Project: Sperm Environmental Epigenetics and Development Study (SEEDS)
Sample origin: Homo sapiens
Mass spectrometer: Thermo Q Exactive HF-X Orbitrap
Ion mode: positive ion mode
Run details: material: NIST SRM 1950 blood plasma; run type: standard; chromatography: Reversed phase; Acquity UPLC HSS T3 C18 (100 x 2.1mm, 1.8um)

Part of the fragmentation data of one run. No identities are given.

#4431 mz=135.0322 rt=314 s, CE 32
mz 120.9428 abund 3 / mz 107.0854 abund 4 / mz 107.0494 abund 3 / mz 106.9641 abund 5 / mz 104.9487 abund 10 / mz 102.9703 abund 3 / mz 92.9479 abund 3 / mz 91.9404 abund 5 / mz 88.9528 abund 2 / mz 88.1178 abund 2 / mz 87.1005 abund 11 / mz 86.0962 abund 2 / mz 84.9598 abund 100 / mz 58.9429 abund 6

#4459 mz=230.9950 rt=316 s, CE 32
mz 217.0304 abund 28 / mz 205.0170 abund 7 / mz 203.0146 abund 15 / mz 199.0220 abund 13 / mz 198.9844 abund 20 / mz 188.9226 abund 8 / mz 187.0067 abund 20 / mz 184.9911 abund 10 / mz 174.9004 abund 7 / mz 168.9956 abund 13 / mz 159.0110 abund 20 / mz 144.9977 abund 9 / mz 140.9989 abund 34 / mz 136.9525 abund 13 / mz 136.9032 abund 14 / mz 118.9424 abund 24 / mz 95.0486 abund 20 / mz 90.9476 abund 21 / mz 85.0642 abund 8 / mz 84.9595 abund 25 / mz 72.9372 abund 14 / mz 70.9580 abund 22 / mz 57.0702 abund 100

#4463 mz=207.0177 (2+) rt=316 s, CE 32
mz 302.7892 abund 14 / mz 225.0425 abund 18 / mz 193.0659 abund 35 / mz 193.0049 abund 38 / mz 192.9680 abund 100 / mz 179.0538 abund 24 / mz 179.0224 abund 19 / mz 178.9580 abund 94 / mz 175.0571 abund 25 / mz 174.9904 abund 70 / mz 174.8992 abund 15 / mz 165.0079 abund 55 / mz 164.9799 abund 23 / mz 164.9091 abund 24 / mz 161.0123 abund 43 / mz 160.9467 abund 22 / mz 148.9901 abund 12 / mz 146.9969 abund 66 / mz 146.9682 abund 54 / mz 142.9372 abund 18 / mz 139.0177 abund 19 / mz 138.4703 abund 14 / mz 128.9859 abund 48 / mz 128.9572 abund 38 / mz 100.9910 abund 31 / mz 84.9598 abund 82 / mz 69.0703 abund 16 / mz 62.9822 abund 13

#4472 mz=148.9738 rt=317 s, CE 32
mz 121.0294 abund 25 / mz 121.0099 abund 15 / mz 111.0231 abund 22 / mz 106.9921 abund 25 / mz 93.0128 abund 15 / mz 84.9598 abund 100 / mz 65.9878 abund 9

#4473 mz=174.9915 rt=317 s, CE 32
mz 165.0066 abund 5 / mz 161.0103 abund 100 / mz 160.9602 abund 3 / mz 158.9941 abund 6 / mz 156.9771 abund 2 / mz 146.9946 abund 8 / mz 143.0001 abund 5 / mz 142.9489 abund 4 / mz 132.9784 abund 8 / mz 128.9849 abund 5 / mz 118.9624 abund 5 / mz 114.9677 abund 5 / mz 100.9905 abund 6 / mz 100.9527 abund 4 / mz 98.9594 abund 17 / mz 84.9596 abund 12 / mz 82.9416 abund 7 / mz 62.9820 abund 2 / mz 56.9653 abund 3

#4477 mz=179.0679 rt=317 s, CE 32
mz 179.0656 abund 31 / mz 164.9491 abund 3 / mz 161.0123 abund 76 / mz 160.9836 abund 5 / mz 160.9613 abund 2 / mz 159.0100 abund 4 / mz 153.0066 abund 3 / mz 151.0274 abund 8 / mz 150.9682 abund 14 / mz 147.9643 abund 4 / mz 146.9730 abund 5 / mz 145.9679 abund 4 / mz 136.9533 abund 11 / mz 133.0171 abund 30 / mz 132.9794 abund 21 / mz 132.9581 abund 29 / mz 122.9742 abund 3 / mz 118.9429 abund 21 / mz 116.9634 abund 10 / mz 115.0064 abund 11 / mz 111.0233 abund 5 / mz 104.9842 abund 9 / mz 104.9635 abund 24 / mz 102.9700 abund 15 / mz 102.9471 abund 7 / mz 90.9474 abund 21 / mz 88.9681 abund 4 / mz 88.9322 abund 6 / mz 86.9529 abund 4 / mz 84.9597 abund 100 / mz 74.9527 abund 7 / mz 72.9371 abund 20 / mz 56.9651 abund 9 / mz 56.9422 abund 7

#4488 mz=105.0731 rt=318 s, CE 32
mz 105.0700 abund 14 / mz 102.9476 abund 11 / mz 91.0574 abund 12 / mz 90.9477 abund 40 / mz 88.9321 abund 3 / mz 86.9643 abund 3 / mz 86.9535 abund 9 / mz 79.0550 abund 2 / mz 74.9530 abund 3 / mz 73.0467 abund 17 / mz 72.9371 abund 100 / mz 61.0844 abund 3 / mz 60.0810 abund 2 / mz 56.9426 abund 10 / mz 55.9346 abund 4

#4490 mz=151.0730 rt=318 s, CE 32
mz 136.9891 abund 4 / mz 136.9536 abund 4 / mz 132.9582 abund 18 / mz 122.9741 abund 8 / mz 119.0190 abund 5 / mz 118.9793 abund 11 / mz 118.9427 abund 25 / mz 106.9427 abund 2 / mz 104.9635 abund 100 / mz 102.9477 abund 15 / mz 101.0082 abund 3 / mz 100.9320 abund 11 / mz 90.9479 abund 22 / mz 89.9403 abund 6 / mz 88.9685 abund 61 / mz 88.9325 abund 10 / mz 86.9531 abund 29 / mz 84.9596 abund 3 / mz 74.9529 abund 28 / mz 72.9372 abund 37 / mz 56.9425 abund 21

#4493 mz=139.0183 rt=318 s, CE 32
mz 95.0868 abund 100 / mz 93.0710 abund 79

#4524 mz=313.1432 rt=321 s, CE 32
mz 300.0685 abund 6 / mz 299.0615 abund 100 / mz 297.0461 abund 8 / mz 283.0300 abund 16 / mz 281.0503 abund 20 / mz 267.0007 abund 3 / mz 265.0203 abund 6 / mz 202.8782 abund 3 / mz 161.8462 abund 2 / mz 149.0232 abund 11 / mz 91.0544 abund 19

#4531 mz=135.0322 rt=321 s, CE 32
mz 120.9427 abund 3 / mz 107.0848 abund 4 / mz 106.9637 abund 6 / mz 104.9479 abund 8 / mz 102.9708 abund 3 / mz 92.9471 abund 3 / mz 91.9400 abund 4 / mz 87.0995 abund 10 / mz 84.9597 abund 100 / mz 58.9426 abund 3

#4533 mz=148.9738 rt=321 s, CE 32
mz 121.0279 abund 21 / mz 121.0088 abund 14 / mz 111.0232 abund 16 / mz 106.9921 abund 21 / mz 93.0134 abund 16 / mz 84.9594 abund 100 / mz 78.9966 abund 9 / mz 66.9226 abund 11
